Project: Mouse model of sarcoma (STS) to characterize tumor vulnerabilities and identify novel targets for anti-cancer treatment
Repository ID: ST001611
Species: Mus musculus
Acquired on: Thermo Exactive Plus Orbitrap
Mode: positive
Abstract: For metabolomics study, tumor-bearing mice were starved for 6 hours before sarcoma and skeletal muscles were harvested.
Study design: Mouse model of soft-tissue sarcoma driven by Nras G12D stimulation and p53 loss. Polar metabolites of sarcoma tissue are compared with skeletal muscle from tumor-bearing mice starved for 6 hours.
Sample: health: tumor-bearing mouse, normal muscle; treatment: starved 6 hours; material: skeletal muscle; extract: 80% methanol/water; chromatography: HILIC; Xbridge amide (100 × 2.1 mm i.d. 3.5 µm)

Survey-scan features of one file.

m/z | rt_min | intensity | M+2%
372.311 | 2.74 | 6.4e6 | 3
568.340 | 2.74 | 2.5e6 | -
312.326 | 2.74 | 1.9e6 | -
344.228 | 2.74 | 1.1e6 | -
139.050 | 2.74 | 7.8e5 | -
370.295 | 2.76 | 5.7e6 | -
544.340 | 2.76 | 3.1e6 | -
79.021 | 2.76 | 1.0e6 | -
118.086 | 2.78 | 1.3e6 | 2
121.040 | 2.78 | 8.8e5 | -
298.097 | 2.78 | 5.9e5 | -
368.280 | 2.80 | 1.7e6 | -
480.345 | 2.80 | 1.7e6 | 4
343.296 | 2.80 | 1.4e6 | 2
139.050 | 2.80 | 9.0e5 | -
526.293 | 2.82 | 2.2e6 | -
520.340 | 2.84 | 1.1e7 | -
466.330 | 2.84 | 3.3e6 | 4
464.314 | 2.84 | 3.2e6 | -
502.293 | 2.84 | 1.0e6 | -
184.074 | 2.84 | 8.5e5 | -
344.280 | 2.86 | 2.4e6 | -
462.298 | 2.86 | 5.3e5 | -
438.298 | 2.88 | 4.3e6 | 3
522.356 | 2.90 | 6.5e6 | -
524.371 | 2.92 | 2.7e7 | 5
811.424 | 2.94 | 1.9e6 | 42
442.354 | 2.94 | 1.3e6 | -
510.356 | 2.94 | 9.6e5 | -
127.050 | 2.94 | 6.1e5 | -
72.079 | 2.96 | 1.6e6 | -
496.340 | 2.98 | 4.3e7 | 4
508.377 | 3.02 | 9.8e5 | -
494.324 | 3.02 | 9.8e5 | -
135.003 | 3.02 | 5.4e5 | -
518.322 | 3.02 | 5.3e5 | -
388.227 | 3.04 | 9.3e8 | 4
482.324 | 3.04 | 6.2e6 | 4
72.080 | 3.04 | 1.6e6 | -
72.079 | 3.04 | 1.5e6 | -
97.056 | 3.04 | 1.5e6 | -
480.308 | 3.04 | 1.3e6 | -
440.336 | 3.04 | 1.1e6 | -
366.374 | 3.04 | 8.6e5 | -
97.306 | 3.04 | 6.2e5 | -
97.182 | 3.04 | 5.2e5 | -
153.066 | 3.05 | 5.3e5 | -
388.193 | 3.07 | 2.0e6 | -
482.360 | 3.07 | 1.6e6 | -
416.339 | 3.07 | 6.3e5 | -
454.293 | 3.09 | 2.6e6 | -
316.249 | 3.13 | 9.5e5 | -
386.212 | 3.17 | 1.5e6 | -
139.050 | 3.17 | 9.3e5 | -
388.216 | 3.19 | 1.1e7 | -
388.207 | 3.19 | 1.0e7 | -
242.100 | 3.25 | 6.1e5 | -
139.050 | 3.30 | 1.1e7 | -
804.554 | 3.55 | 2.7e6 | -
118.086 | 3.55 | 1.3e6 | -
121.040 | 3.55 | 5.2e5 | -
440.410 | 3.57 | 7.1e5 | 5
220.118 | 3.59 | 8.4e6 | 1
139.050 | 3.61 | 1.9e7 | -
830.570 | 3.61 | 4.2e6 | -
130.050 | 3.61 | 1.1e6 | 1
788.523 | 3.61 | 8.4e5 | -
288.217 | 3.63 | 1.0e6 | 1
171.149 | 3.68 | 6.5e5 | -
780.554 | 3.80 | 3.6e6 | -
137.046 | 3.80 | 2.9e6 | -
730.538 | 3.89 | 9.8e5 | -
137.046 | 3.93 | 1.1e7 | -
114.066 | 3.97 | 1.0e7 | -
703.575 | 3.97 | 6.9e6 | 10
756.554 | 3.97 | 3.6e6 | -
138.049 | 4.02 | 5.7e5 | -
300.290 | 4.13 | 2.7e6 | 2
282.279 | 4.13 | 1.3e6 | 2
89.618 | 4.13 | 5.8e5 | -
286.274 | 4.15 | 1.1e6 | 1
171.149 | 4.15 | 6.9e5 | -
268.264 | 4.15 | 6.8e5 | -
227.125 | 4.22 | 1.0e6 | -
114.066 | 4.24 | 2.7e7 | -
268.104 | 4.24 | 1.2e6 | -
89.618 | 4.24 | 9.1e5 | -
137.046 | 4.35 | 8.4e5 | -
115.070 | 4.35 | 7.7e5 | -
89.618 | 4.39 | 1.3e6 | -
118.086 | 4.42 | 1.6e6 | -
806.569 | 4.48 | 2.6e7 | -
89.618 | 4.48 | 1.4e6 | -
89.730 | 4.48 | 7.0e5 | -
764.523 | 4.48 | 6.1e5 | -
374.212 | 4.50 | 5.9e6 | 3
280.275 | 4.55 | 7.7e5 | -
832.585 | 4.62 | 1.4e6 | -
171.149 | 4.62 | 6.3e5 | -
252.244 | 4.64 | 1.1e6 | -
260.186 | 4.67 | 1.5e6 | 1
294.254 | 4.69 | 1.2e6 | -
224.212 | 4.79 | 1.3e6 | -
86.951 | 4.79 | 8.1e5 | -
209.201 | 4.79 | 5.5e5 | -
185.111 | 4.83 | 1.1e6 | 4
198.197 | 4.86 | 2.6e6 | 1
130.159 | 4.98 | 2.0e6 | -
782.569 | 5.02 | 2.2e7 | -
808.582 | 5.02 | 5.8e6 | 14
732.554 | 5.02 | 3.4e6 | 12
112.051 | 5.02 | 1.7e6 | -
86.951 | 5.02 | 1.2e6 | -
790.574 | 5.02 | 7.5e5 | -
84.285 | 5.02 | 6.8e5 | -
184.074 | 5.02 | 5.8e5 | -
87.063 | 5.02 | 5.7e5 | -
170.165 | 5.05 | 3.6e6 | -
155.154 | 5.09 | 5.4e5 | -
137.046 | 5.12 | 2.4e6 | -
212.176 | 5.17 | 1.9e6 | -
240.102 | 5.19 | 6.3e5 | -
137.046 | 5.26 | 6.4e6 | -
137.046 | 5.35 | 8.0e6 | 3
269.088 | 5.35 | 1.1e6 | -
171.149 | 5.35 | 5.8e5 | -
758.569 | 5.47 | 2.2e7 | 12
84.285 | 5.47 | 1.1e6 | -
731.606 | 5.47 | 6.4e5 | 13
84.396 | 5.47 | 5.3e5 | -
152.057 | 5.59 | 1.2e6 | -
784.583 | 5.61 | 5.1e6 | 12
246.170 | 5.64 | 3.6e6 | 1
139.050 | 5.64 | 1.4e6 | -
111.092 | 5.95 | 5.8e5 | -
768.589 | 5.95 | 5.6e5 | -
794.605 | 6.15 | 7.1e5 | 9
118.086 | 6.28 | 9.5e5 | -
120.081 | 6.35 | 3.7e6 | -
244.093 | 6.35 | 8.9e5 | -
167.090 | 6.35 | 5.4e5 | -
112.051 | 6.38 | 2.4e6 | -
103.054 | 6.42 | 5.9e5 | -
167.090 | 6.47 | 1.1e6 | -
111.092 | 6.52 | 7.3e5 | -
202.180 | 6.54 | 2.3e6 | 1
834.601 | 6.54 | 8.6e5 | 17
188.071 | 6.56 | 4.7e6 | 1
205.097 | 6.56 | 3.3e6 | 1
132.102 | 6.56 | 1.6e6 | -
761.588 | 6.56 | 1.4e6 | -
734.570 | 6.56 | 1.1e6 | 11
86.096 | 6.60 | 3.2e6 | -
121.084 | 6.60 | 1.4e6 | -
166.086 | 6.63 | 1.7e7 | -
120.081 | 6.63 | 1.6e7 | -
103.054 | 6.63 | 1.3e6 | -
760.585 | 6.65 | 3.2e6 | -
232.154 | 6.71 | 1.6e7 | 1
132.102 | 6.73 | 2.1e7 | -
267.059 | 6.73 | 8.1e5 | -
86.096 | 6.75 | 8.0e6 | -
87.100 | 6.77 | 5.3e5 | -
86.096 | 6.79 | 9.2e6 | -
146.118 | 6.82 | 9.8e5 | -
142.035 | 6.84 | 1.0e6 | -
140.002 | 6.84 | 6.2e5 | -
165.051 | 6.84 | 5.9e5 | -
152.057 | 6.84 | 5.1e5 | -
124.024 | 6.90 | 5.6e5 | -
98.975 | 6.93 | 1.5e6 | -
136.062 | 6.93 | 1.5e6 | -
100.112 | 6.93 | 1.4e6 | -
132.102 | 6.97 | 1.5e7 | -
86.096 | 6.97 | 8.3e6 | -
133.105 | 6.97 | 9.7e5 | -
276.181 | 6.97 | 8.4e5 | -
189.074 | 6.97 | 7.9e5 | -
100.112 | 6.99 | 6.0e6 | -
140.002 | 6.99 | 1.1e6 | -
118.086 | 7.02 | 1.1e7 | -
246.095 | 7.02 | 1.0e6 | -
158.013 | 7.02 | 5.4e5 | -
86.096 | 7.04 | 6.8e6 | -
224.113 | 7.04 | 5.4e5 | -
118.086 | 7.06 | 1.0e8 | -
218.139 | 7.10 | 1.3e7 | 1
150.058 | 7.10 | 7.7e6 | 5
257.147 | 7.10 | 6.8e6 | 1
140.068 | 7.10 | 6.1e6 | -
235.165 | 7.10 | 4.4e6 | -
133.032 | 7.10 | 3.1e6 | 4
156.042 | 7.10 | 1.0e6 | 8
118.082 | 7.10 | 9.1e5 | -
335.218 | 7.10 | 5.5e5 | -
144.102 | 7.12 | 3.2e6 | -
124.024 | 7.12 | 2.0e6 | -
165.051 | 7.12 | 1.4e6 | 1
118.091 | 7.12 | 8.3e5 | 59
104.053 | 7.12 | 7.7e5 | 5
98.975 | 7.15 | 2.8e6 | 1
140.002 | 7.15 | 1.9e6 | -
142.035 | 7.15 | 1.8e6 | -
126.022 | 7.17 | 3.3e7 | -
128.017 | 7.21 | 2.5e7 | -
168.044 | 7.21 | 3.6e6 | 4
138.055 | 7.23 | 3.9e6 | -
126.037 | 7.23 | 8.2e5 | -
148.004 | 7.25 | 2.9e6 | -
759.608 | 7.25 | 1.3e6 | -
72.081 | 7.25 | 6.1e5 | -
773.077 | 7.25 | 6.0e5 | 30
563.573 | 7.25 | 5.7e5 | -
126.022 | 7.26 | 6.6e8 | 1
251.037 | 7.26 | 8.8e7 | 9
626.080 | 7.26 | 3.0e7 | 21
501.066 | 7.26 | 2.9e7 | 17
127.025 | 7.26 | 1.5e7 | 4
376.051 | 7.26 | 1.1e7 | 12
108.011 | 7.26 | 1.0e7 | 5
143.049 | 7.26 | 7.0e6 | 5
876.110 | 7.26 | 5.6e6 | 34
127.021 | 7.26 | 5.1e6 | -
751.095 | 7.26 | 4.8e6 | 27
688.588 | 7.26 | 4.1e6 | 21
74.096 | 7.26 | 3.7e6 | -
127.019 | 7.26 | 2.4e6 | -
813.603 | 7.26 | 2.0e6 | -
689.089 | 7.26 | 1.6e6 | 17
697.101 | 7.26 | 1.4e6 | -
626.582 | 7.26 | 1.1e6 | 12
768.122 | 7.26 | 1.1e6 | 23
629.079 | 7.26 | 9.9e5 | -
751.596 | 7.26 | 9.7e5 | 14
876.611 | 7.26 | 8.0e5 | 26
518.093 | 7.26 | 7.8e5 | 21
822.116 | 7.26 | 6.9e5 | 24
252.035 | 7.26 | 6.7e5 | -
634.594 | 7.26 | 6.6e5 | -
630.073 | 7.26 | 6.4e5 | -
760.109 | 7.26 | 5.8e5 | -
398.033 | 7.26 | 5.3e5 | 11
182.081 | 7.28 | 8.0e6 | -
136.076 | 7.28 | 2.8e6 | -
165.055 | 7.28 | 2.1e6 | 40
123.044 | 7.28 | 9.7e5 | -
395.025 | 7.28 | 8.7e5 | -
147.044 | 7.28 | 6.4e5 | -
119.049 | 7.28 | 5.5e5 | -
307.096 | 7.28 | 5.3e5 | -
72.081 | 7.30 | 6.2e6 | -
126.030 | 7.30 | 1.2e6 | -
387.036 | 7.30 | 9.8e5 | -
398.021 | 7.30 | 7.0e5 | 19
270.010 | 7.30 | 5.5e5 | -
243.101 | 7.32 | 1.8e6 | -
493.130 | 7.32 | 7.1e5 | -
413.998 | 7.32 | 6.3e5 | -
288.984 | 7.32 | 5.7e5 | -
262.165 | 7.34 | 3.0e6 | -
189.018 | 7.34 | 1.0e6 | 15
104.071 | 7.34 | 9.6e5 | -
127.098 | 7.34 | 7.9e5 | -
204.995 | 7.34 | 6.5e5 | -
163.969 | 7.34 | 6.1e5 | -
141.066 | 7.34 | 5.5e5 | -
72.081 | 7.36 | 6.4e6 | -
70.065 | 7.36 | 2.8e6 | -
174.149 | 7.36 | 1.1e6 | -
204.123 | 7.40 | 3.0e8 | 1
116.071 | 7.40 | 5.3e7 | -
117.074 | 7.40 | 3.0e6 | -
70.065 | 7.40 | 2.8e6 | -
85.028 | 7.40 | 2.5e6 | -
407.239 | 7.40 | 2.1e6 | -
226.105 | 7.40 | 1.3e6 | -
205.121 | 7.40 | 9.7e5 | -
214.039 | 7.40 | 6.6e5 | -
144.102 | 7.40 | 6.0e5 | -
145.050 | 7.40 | 5.7e5 | -
98.975 | 7.42 | 3.7e6 | 1
124.025 | 7.42 | 2.5e6 | -
432.271 | 7.42 | 1.7e6 | -
130.086 | 7.42 | 7.6e5 | -
142.035 | 7.44 | 1.8e6 | -
457.302 | 7.44 | 1.5e6 | -
229.155 | 7.46 | 1.4e8 | 1
205.068 | 7.46 | 3.3e6 | -
140.002 | 7.46 | 2.5e6 | -
230.152 | 7.46 | 1.1e6 | -
118.123 | 7.46 | 9.9e5 | -
251.137 | 7.46 | 9.8e5 | -
98.975 | 7.48 | 3.7e6 | -
165.051 | 7.48 | 1.5e6 | -
279.039 | 7.48 | 9.3e5 | -
263.061 | 7.48 | 8.6e5 | 14
198.098 | 7.48 | 8.1e5 | -
203.053 | 7.50 | 2.9e7 | 1
383.116 | 7.50 | 1.4e6 | -
219.027 | 7.50 | 9.8e5 | 4
248.149 | 7.52 | 2.1e7 | 1
241.155 | 7.52 | 5.5e6 | 1
142.035 | 7.52 | 2.1e6 | 14
127.098 | 7.52 | 2.0e6 | -
332.164 | 7.52 | 9.5e5 | 5
252.078 | 7.54 | 2.5e6 | -
88.076 | 7.54 | 1.6e6 | -
115.087 | 7.54 | 1.0e6 | -
99.092 | 7.54 | 8.8e5 | -
218.139 | 7.54 | 8.0e5 | -
306.076 | 7.54 | 7.7e5 | -
268.052 | 7.54 | 6.8e5 | -
158.013 | 7.54 | 6.4e5 | -
102.091 | 7.54 | 5.5e5 | -
230.096 | 7.56 | 1.5e7 | 4
241.011 | 7.56 | 2.6e6 | 1
186.106 | 7.56 | 1.6e6 | 4
104.071 | 7.56 | 1.0e6 | -
259.021 | 7.56 | 7.6e5 | -
98.984 | 7.56 | 7.2e5 | -
328.223 | 7.56 | 6.6e5 | -
215.139 | 7.56 | 6.5e5 | -
305.098 | 7.58 | 9.6e5 | -
262.129 | 7.58 | 6.8e5 | -
348.070 | 7.60 | 6.6e7 | 2
118.086 | 7.60 | 7.8e6 | -
560.079 | 7.60 | 3.1e6 | 4
695.133 | 7.60 | 1.3e6 | -
370.052 | 7.60 | 6.5e5 | -
173.021 | 7.62 | 1.2e7 | 1
88.076 | 7.62 | 6.1e6 | -
136.062 | 7.62 | 2.3e6 | -
198.124 | 7.62 | 1.3e6 | -
608.089 | 7.62 | 9.6e5 | -
171.005 | 7.62 | 8.9e5 | -
345.035 | 7.62 | 6.4e5 | -
204.087 | 7.62 | 5.3e5 | -
98.984 | 7.64 | 2.1e7 | -
143.082 | 7.64 | 2.4e6 | 2
248.113 | 7.64 | 2.3e6 | -
247.094 | 7.64 | 7.2e5 | -
241.049 | 7.64 | 5.4e5 | -
308.091 | 7.66 | 7.5e7 | 4
148.061 | 7.66 | 5.5e7 | 1
130.050 | 7.66 | 1.6e7 | -
84.044 | 7.66 | 9.4e6 | -
102.055 | 7.66 | 3.2e6 | -
696.117 | 7.66 | 2.3e6 | -
325.043 | 7.66 | 1.8e6 | -
179.049 | 7.66 | 1.2e6 | -
194.118 | 7.66 | 1.1e6 | -
166.086 | 7.66 | 1.1e6 | -
146.081 | 7.66 | 8.1e5 | -
330.073 | 7.66 | 5.2e5 | -
326.108 | 7.66 | 5.2e5 | -
349.054 | 7.68 | 9.0e7 | 2
137.046 | 7.68 | 5.6e7 | -
697.101 | 7.68 | 1.3e7 | 7
496.108 | 7.68 | 6.1e6 | -
656.138 | 7.68 | 4.9e6 | -
132.066 | 7.68 | 1.7e6 | -
233.067 | 7.68 | 1.3e6 | -
371.036 | 7.68 | 1.2e6 | -
97.028 | 7.68 | 1.1e6 | -
262.129 | 7.70 | 1.9e6 | -
213.016 | 7.70 | 1.2e6 | -
138.043 | 7.70 | 9.0e5 | -
140.995 | 7.70 | 7.4e5 | -
438.102 | 7.70 | 6.9e5 | -
212.043 | 7.70 | 5.6e5 | -
132.077 | 7.72 | 9.6e8 | -
480.124 | 7.72 | 2.6e7 | 3
134.045 | 7.72 | 1.7e6 | -
249.156 | 7.72 | 6.9e5 | -
356.076 | 7.72 | 6.5e5 | -
479.140 | 7.72 | 5.8e5 | -
611.193 | 7.74 | 7.4e6 | -
90.055 | 7.76 | 3.5e7 | -
133.074 | 7.76 | 2.1e7 | -
492.194 | 7.76 | 1.8e6 | -
623.262 | 7.76 | 1.2e6 | -
136.048 | 7.76 | 1.1e6 | -
115.050 | 7.76 | 6.8e5 | -
852.308 | 7.76 | 5.7e5 | -
132.077 | 7.77 | 2.1e9 | -
263.146 | 7.77 | 1.4e8 | 1
525.286 | 7.77 | 1.8e7 | 4
114.066 | 7.77 | 1.4e7 | -
109.028 | 7.77 | 4.9e6 | -
394.216 | 7.77 | 4.3e6 | -
785.315 | 7.77 | 2.6e6 | -
264.143 | 7.77 | 2.3e6 | -
754.331 | 7.77 | 1.4e6 | -
87.079 | 7.77 | 1.1e6 | -
559.106 | 7.77 | 1.1e6 | -
656.355 | 7.77 | 8.6e5 | -
72.055 | 7.77 | 8.2e5 | -
578.416 | 7.77 | 6.5e5 | -
98.984 | 7.79 | 6.9e6 | -
654.246 | 7.79 | 5.0e6 | -
